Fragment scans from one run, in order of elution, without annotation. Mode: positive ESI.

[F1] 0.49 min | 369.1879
m/z;I(rel) [%]
56.004;6.8
76.916;6.7
118.087;100.0
119.089;14.3
120.088;6.9
136.058;10.9
136.081;6.9
144.080;6.8
244.898;6.8
245.044;10.4
305.969;7.7
307.054;6.7
321.217;5.1
335.047;6.5

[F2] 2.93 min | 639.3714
m/z;I(rel) [%]
110.071;13.6
116.072;13.4
170.102;15.8
173.128;16.0
183.162;13.9
195.113;19.8
199.179;21.9
227.097;18.6
227.177;25.8
245.113;51.8
258.160;13.7
263.154;14.5
268.137;13.2
314.181;17.3
337.103;17.3
342.167;100.0
342.225;13.2
343.171;18.1
349.148;13.2
385.248;14.9
413.197;17.5
524.213;14.3

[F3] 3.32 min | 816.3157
m/z;I(rel) [%]
120.079;13.9
128.094;15.9
131.090;13.5
155.081;20.1
156.082;13.5
205.009;13.9
227.080;23.4
242.088;17.0
254.155;14.1
285.143;20.5
406.193;21.1
420.182;25.9
490.163;21.7
519.305;13.5
563.181;23.8
574.221;17.0
602.235;14.5
638.188;15.5
664.245;14.7
780.335;17.0
788.320;35.6
816.316;100.0

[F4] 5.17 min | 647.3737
m/z;I(rel) [%]
104.100;4.6
141.839;4.6
197.131;5.4
235.746;4.9
251.080;4.6
269.884;4.6
278.183;7.2
314.096;4.6
335.084;4.6
335.183;100.0
336.183;35.6
336.227;5.2
337.102;16.1
337.191;5.6
337.216;8.3
338.107;7.7
339.210;4.7
341.174;5.0
350.039;4.9
353.170;9.4
379.144;6.7
387.158;5.5

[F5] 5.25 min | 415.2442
m/z;I(rel) [%]
107.086;10.1
120.084;11.0
123.079;10.7
132.088;11.4
133.063;17.7
141.076;14.3
145.100;22.6
147.079;11.2
149.096;17.7
155.081;11.0
159.119;13.7
161.129;13.4
177.071;10.3
179.103;10.3
187.116;10.5
209.128;15.2
224.126;13.7
234.091;13.9
241.160;11.0
327.126;10.7
356.244;11.2
415.244;100.0

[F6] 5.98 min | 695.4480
m/z;I(rel) [%]
118.983;19.0
122.122;16.6
124.049;18.3
153.091;14.9
165.071;14.9
197.064;15.4
230.130;14.9
235.107;15.7
237.136;15.4
319.144;17.1
327.234;15.7
333.147;17.3
337.105;29.2
344.136;17.1
359.221;100.0
360.223;57.1
361.154;15.7
361.232;44.8
383.219;47.7
389.270;37.1
551.139;15.2
644.298;15.9

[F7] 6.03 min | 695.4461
m/z;I(rel) [%]
147.079;6.6
149.098;6.6
161.093;7.3
163.142;6.0
181.123;6.0
235.096;6.2
283.209;6.6
334.175;5.9
337.098;7.9
359.219;100.0
360.223;34.5
361.198;15.4
361.233;11.6
373.233;15.3
381.196;6.8
383.219;14.7
384.219;7.3
389.237;8.1
397.235;6.4
403.249;7.7
413.242;6.6
509.256;6.5

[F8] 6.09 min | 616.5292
m/z;I(rel) [%]
88.045;6.6
111.114;8.6
117.072;8.6
152.067;6.5
155.093;8.7
158.851;6.6
177.092;6.1
179.159;6.4
197.095;7.1
219.117;7.5
222.146;7.2
242.285;100.0
243.289;20.3
270.280;8.0
304.171;6.1
314.216;6.5
317.052;6.5
359.299;9.4
433.331;8.8
513.295;6.5
520.279;6.4
577.135;6.9

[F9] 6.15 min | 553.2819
m/z;I(rel) [%]
215.098;4.2
215.139;4.2
220.071;4.2
242.283;4.6
303.232;4.6
341.213;4.9
347.226;4.2
364.186;4.9
369.154;4.2
369.334;5.7
395.404;4.2
421.236;11.1
422.254;4.8
428.239;4.4
441.262;4.5
465.231;8.9
492.269;4.7
494.260;9.0
495.274;6.8
496.277;4.2
508.310;4.2
553.283;100.0

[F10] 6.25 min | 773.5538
m/z;I(rel) [%]
120.048;3.4
181.128;4.2
204.776;3.2
255.135;3.0
292.939;3.2
349.282;3.3
356.290;3.2
371.213;3.2
389.266;100.0
389.327;5.6
390.271;19.3
390.341;4.4
391.271;6.4
397.231;12.2
407.277;14.8
408.274;4.5
411.217;3.1
411.248;4.0
413.229;8.9
417.038;3.9
423.240;4.4
443.285;4.3

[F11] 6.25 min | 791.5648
m/z;I(rel) [%]
115.074;5.6
188.085;5.7
284.096;5.2
302.972;5.4
357.149;5.8
389.267;100.0
390.268;36.9
391.270;7.3
397.240;8.1
407.278;53.2
408.279;16.9
408.320;6.2
409.288;5.6
411.218;6.8
411.246;6.4
413.229;15.3
414.239;6.5
417.261;6.7
423.242;7.4
429.235;5.4
437.283;5.4
473.253;5.4

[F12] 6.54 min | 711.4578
m/z;I(rel) [%]
247.201;2.3
292.232;2.5
343.223;3.8
349.216;9.5
350.218;4.1
365.134;3.1
365.209;12.0
366.209;6.6
367.225;100.0
368.226;22.4
369.229;6.2
370.240;3.0
371.223;2.3
377.240;2.9
387.249;9.7
388.253;4.3
389.209;7.4
389.255;2.5
390.206;2.8
390.260;3.1
393.202;6.5
394.215;2.7

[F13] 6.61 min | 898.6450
m/z;I(rel) [%]
104.107;22.0
106.111;6.6
131.099;6.9
133.084;10.8
136.070;5.1
147.067;6.5
179.111;5.9
247.207;5.8
291.179;5.8
291.245;6.1
374.370;5.2
428.222;5.4
445.272;12.6
446.274;9.1
461.127;6.0
464.348;5.6
475.304;5.2
482.361;5.4
504.344;100.0
505.342;24.8
578.271;6.0
743.539;5.7

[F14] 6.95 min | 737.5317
m/z;I(rel) [%]
303.199;2.1
349.200;2.3
369.199;2.8
369.232;2.7
370.207;2.2
371.256;100.0
372.259;33.4
373.264;5.5
375.247;3.4
387.222;2.8
388.220;2.0
389.266;80.3
390.270;16.5
405.231;3.8
406.237;2.7

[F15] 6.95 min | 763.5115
m/z;I(rel) [%]
273.239;3.5
300.369;3.5
319.286;4.2
371.257;77.6
372.257;18.7
373.261;3.8
374.273;5.1
389.268;55.1
389.331;4.4
390.268;16.0
393.236;16.1
394.212;4.8
394.246;4.0
395.222;8.4
395.253;8.0
397.122;3.7
397.235;100.0
397.311;4.5
398.237;29.2
399.245;10.0
401.263;5.8
411.247;7.2

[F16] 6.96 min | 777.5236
m/z;I(rel) [%]
191.072;7.5
243.122;6.2
253.148;6.5
263.254;5.9
275.132;6.0
325.935;6.1
332.122;8.0
345.163;6.4
371.254;8.1
386.186;6.2
387.237;7.4
389.266;20.7
390.263;6.6
393.238;78.1
393.293;10.1
394.239;20.9
405.231;9.3
409.196;8.9
411.249;100.0
412.253;24.9
413.249;7.9
415.265;6.9

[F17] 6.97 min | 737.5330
m/z;I(rel) [%]
371.257;100.0
372.258;23.2
373.262;2.8
387.224;2.7
389.267;78.7
390.270;18.2
391.274;2.4
393.238;2.9

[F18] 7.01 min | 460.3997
m/z;I(rel) [%]
85.101;10.0
140.065;10.5
141.071;9.7
147.081;10.5
162.112;10.9
173.097;11.9
179.063;9.5
181.096;9.3
190.064;9.3
191.110;11.2
194.062;12.3
260.141;9.8
265.196;10.5
285.190;15.2
294.315;16.9
312.178;11.2
315.154;9.3
381.318;10.9
392.158;10.7
421.095;9.5
458.170;11.9
460.399;100.0

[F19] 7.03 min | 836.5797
m/z;I(rel) [%]
165.128;5.2
176.993;4.8
177.124;5.1
268.160;5.2
331.270;5.5
353.244;4.8
371.250;10.4
405.461;4.8
428.236;5.0
445.272;38.2
446.274;11.4
448.285;4.9
449.131;5.5
466.328;7.0
485.313;5.2
486.268;5.1
487.234;14.8
488.005;4.9
488.313;100.0
489.313;26.9
490.320;7.7
510.291;8.0

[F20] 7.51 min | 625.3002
m/z;I(rel) [%]
148.057;12.3
187.113;10.5
220.174;9.9
231.081;11.8
332.180;9.9
347.195;10.2
377.309;10.8
399.290;13.1
421.257;13.9
433.289;13.1
446.203;10.7
479.239;11.7
482.255;11.8
489.199;10.2
504.347;9.9
541.312;11.7
550.253;11.0
552.266;24.1
565.278;27.7
566.291;21.9
574.516;9.9
625.302;100.0

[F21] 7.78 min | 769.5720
m/z;I(rel) [%]
80.951;4.6
115.078;4.0
133.085;4.0
235.175;4.2
315.726;4.0
327.229;32.1
328.232;6.1
343.189;5.6
379.688;4.1
434.688;4.0
458.548;4.0
461.300;11.6
462.253;5.3
462.298;12.1
463.306;6.5
465.101;5.3
465.333;100.0
465.399;4.3
466.337;36.1
467.267;5.6
467.339;13.7
483.335;4.8

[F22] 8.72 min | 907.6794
m/z;I(rel) [%]
107.089;11.5
140.067;13.2
159.938;12.9
213.213;11.7
217.074;11.9
217.161;10.9
247.234;10.4
279.156;11.5
306.940;11.7
341.153;10.4
391.335;11.9
392.340;19.6
393.347;16.9
403.138;11.7
409.373;12.1
410.326;12.5
463.331;10.9
465.333;100.0
466.336;27.4
467.356;18.8
482.339;12.1
483.346;16.5

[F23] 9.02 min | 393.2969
m/z;I(rel) [%]
79.054;6.8
108.091;10.3
113.070;5.7
121.029;25.1
149.024;100.0
150.029;9.6
150.900;6.4
160.988;6.5
170.043;7.8
181.085;6.4
184.886;15.5
185.892;6.5
197.975;6.2
199.034;10.7
223.095;8.7
227.202;6.5
237.109;6.0
266.165;5.8
313.157;8.8
321.310;7.4
333.159;6.4
391.364;6.4

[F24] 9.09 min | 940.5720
m/z;I(rel) [%]
140.070;15.6
186.133;15.6
209.117;14.3
233.021;14.7
261.033;13.6
262.254;37.9
264.927;13.1
313.179;18.6
420.377;15.4
446.703;16.3
457.200;14.7
500.482;20.0
500.568;14.9
501.479;17.7
518.496;100.0
518.578;20.0
519.495;45.1
520.498;19.5
760.509;17.2
761.520;18.4
879.647;13.8
936.737;13.3

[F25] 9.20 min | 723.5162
m/z;I(rel) [%]
130.079;15.9
135.112;15.7
145.068;14.8
167.144;12.9
177.111;13.4
190.023;12.7
196.869;13.2
205.120;13.2
206.138;16.4
215.124;14.6
240.183;13.6
308.205;15.0
313.281;31.9
334.248;16.6
337.102;13.9
432.668;13.4
449.244;14.8
461.324;16.4
545.303;13.4
569.376;13.6
607.387;13.6
723.515;100.0

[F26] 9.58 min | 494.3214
m/z;I(rel) [%]
109.102;15.3
133.098;13.3
153.025;14.5
183.052;14.8
191.072;15.8
204.071;14.5
267.126;18.0
269.144;13.3
270.319;16.0
298.082;16.2
309.101;45.3
333.108;15.8
365.169;100.0
366.174;16.5
366.221;15.3
367.170;14.5
374.290;13.5
383.175;20.7
421.233;15.0
477.291;17.7
480.302;17.7
492.554;14.3

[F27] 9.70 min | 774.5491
m/z;I(rel) [%]
104.102;10.0
111.043;10.0
117.091;12.7
140.899;9.1
198.865;10.2
216.921;10.2
233.107;9.8
249.260;12.2
256.820;8.9
271.074;8.9
337.099;19.1
341.299;10.9
342.968;10.2
349.279;9.5
381.100;9.4
385.170;10.0
407.797;10.2
447.207;10.2
460.717;9.8
613.497;8.9
743.052;9.1
774.549;100.0

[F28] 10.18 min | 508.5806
m/z;I(rel) [%]
123.079;11.0
132.990;10.5
138.907;10.7
139.106;11.2
176.930;10.9
184.914;10.9
214.014;13.0
221.160;10.7
227.151;11.4
235.125;12.1
237.136;13.3
257.295;13.0
284.109;11.4
295.178;11.9
371.160;11.7
389.202;11.2
410.015;11.7
426.212;10.7
445.459;12.1
451.187;11.7
506.565;12.5
508.581;100.0

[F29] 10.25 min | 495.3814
m/z;I(rel) [%]
113.095;39.9
114.065;35.0
163.004;30.6
240.874;28.9
246.116;33.9
251.052;28.9
253.148;35.0
254.967;30.0
268.297;28.4
279.086;32.8
284.033;36.1
293.178;29.5
295.152;31.1
321.913;32.8
356.436;33.9
361.921;30.6
397.689;36.6
418.261;32.8
421.173;35.0
469.985;27.9
486.688;30.0
495.383;100.0

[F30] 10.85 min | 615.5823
m/z;I(rel) [%]
87.975;16.8
123.044;26.5
144.932;17.2
153.062;17.2
177.127;18.4
190.024;16.8
193.086;23.3
197.123;20.4
209.088;22.7
216.926;23.6
222.885;18.1
227.173;18.8
228.199;18.1
270.078;18.8
295.128;17.2
298.986;24.0
323.038;20.4
323.066;18.8
411.209;23.0
430.373;17.5
571.433;17.2
615.578;100.0

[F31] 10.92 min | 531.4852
m/z;I(rel) [%]
90.939;23.2
97.108;33.5
110.061;16.6
123.046;18.3
127.074;20.1
145.099;16.9
147.122;17.8
148.015;21.5
151.100;16.9
162.071;16.6
172.008;16.9
208.103;18.3
217.143;17.5
223.136;16.0
235.053;22.1
236.039;17.2
236.145;19.2
266.288;22.9
304.985;16.0
338.104;17.8
360.296;18.9
531.482;100.0

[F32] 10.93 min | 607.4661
m/z;I(rel) [%]
145.099;7.6
166.094;7.5
211.133;9.0
239.097;20.9
240.095;9.0
255.227;8.7
262.809;8.1
265.199;7.6
295.086;9.1
299.060;22.6
344.970;8.7
355.070;100.0
356.068;17.8
371.101;9.3
382.226;8.1
489.108;8.0
492.991;8.3
506.536;7.6
549.433;8.2
561.421;12.7
562.421;11.7
607.472;28.7

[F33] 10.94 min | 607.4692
m/z;I(rel) [%]
193.077;10.5
216.926;13.0
221.086;20.4
225.038;22.0
226.951;12.0
239.092;41.4
266.999;20.3
268.980;19.6
281.055;12.0
285.011;37.1
299.060;30.6
299.106;10.2
300.061;21.0
301.055;10.2
303.019;15.5
316.982;11.2
344.978;14.2
355.070;100.0
356.070;20.3
357.065;12.0
418.993;13.7
562.438;13.4

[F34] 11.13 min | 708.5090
m/z;I(rel) [%]
96.926;12.6
203.897;13.9
251.234;12.1
255.233;12.1
276.035;13.0
299.112;14.1
367.192;15.9
439.205;23.3
495.265;96.6
496.266;21.5
517.118;13.2
550.359;12.1
551.322;100.0
552.333;51.1
592.540;12.1
607.391;97.5
608.388;37.2
609.474;13.9
650.340;12.1
663.451;52.2
664.453;18.8
665.451;21.3

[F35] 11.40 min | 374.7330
m/z;I(rel) [%]
87.974;9.7
123.082;20.4
125.094;10.0
147.013;10.6
147.112;10.9
179.140;100.0
190.069;9.7
196.871;13.5
248.002;9.8
248.093;21.5
279.201;9.7
281.081;12.4
283.255;12.4
289.221;12.9
314.212;11.5
321.246;36.8
322.233;9.5
327.230;10.0
341.213;10.9
359.315;12.0
372.237;10.0
373.212;10.2

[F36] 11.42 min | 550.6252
m/z;I(rel) [%]
176.063;10.4
183.059;10.6
187.997;12.7
216.914;16.1
218.866;14.6
219.092;11.7
223.094;14.4
290.934;12.7
298.342;20.1
311.195;13.1
339.101;11.0
365.183;12.3
373.158;10.6
379.184;12.5
407.238;13.1
433.130;11.2
499.553;11.4
509.748;11.2
517.348;12.3
544.595;11.0
547.406;11.0
550.626;100.0

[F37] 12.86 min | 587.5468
m/z;I(rel) [%]
49.025;11.3
90.979;14.0
109.033;12.1
121.065;11.1
134.019;11.9
135.002;15.3
135.122;12.3
151.096;12.8
181.083;22.3
198.098;12.1
208.893;12.3
233.031;14.7
254.821;13.0
276.043;11.7
290.953;11.7
329.158;11.9
338.105;12.3
459.295;16.4
503.425;11.9
515.435;11.7
528.990;11.7
587.545;100.0

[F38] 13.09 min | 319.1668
m/z;I(rel) [%]
107.064;12.7
116.053;11.7
137.079;12.9
147.079;9.7
163.098;10.5
174.068;10.6
183.078;9.5
197.082;9.8
212.121;10.6
213.116;53.0
213.147;11.3
214.113;15.2
235.145;10.8
236.107;17.8
237.112;33.3
238.111;9.0
261.112;9.5
262.110;10.5
277.140;9.7
278.144;18.1
302.142;10.0
319.166;100.0

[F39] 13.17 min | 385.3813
m/z;I(rel) [%]
109.104;11.4
111.058;12.6
135.004;12.6
145.934;9.3
149.111;11.6
151.969;11.6
155.065;10.8
238.111;13.7
240.075;10.4
252.153;8.5
260.241;8.5
291.156;8.9
294.220;11.2
302.139;8.7
303.128;10.1
324.157;9.7
324.328;100.0
325.328;22.2
326.333;12.0
343.182;13.5
344.188;9.1
372.135;8.9

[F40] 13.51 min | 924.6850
m/z;I(rel) [%]
125.039;7.9
152.070;5.8
183.100;7.3
216.090;6.3
235.108;6.1
257.034;5.9
279.907;5.9
303.083;7.1
337.108;6.2
542.197;6.1
560.522;6.8
565.952;6.9
698.700;5.4
789.999;11.1
791.939;6.4
797.649;6.8
828.792;7.1
867.251;6.7
919.954;7.7
922.013;100.0
922.187;6.2
923.010;27.2

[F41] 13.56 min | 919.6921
m/z;I(rel) [%]
125.039;78.7
223.089;57.5
329.215;45.8
337.107;100.0
396.741;45.8
448.915;43.6
521.799;47.9
529.831;43.6
551.867;50.0
609.637;47.9
642.618;44.7
676.980;46.8
704.659;42.6
713.606;71.3
736.590;48.9
736.790;60.6
738.653;46.8
755.742;41.5
769.851;50.0
777.238;79.8
782.951;47.9
887.221;52.1

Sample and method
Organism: Porites
Instrument: maXis
Study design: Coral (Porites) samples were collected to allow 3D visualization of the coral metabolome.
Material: coral tissue
Data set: 3D Coral Metabolomics
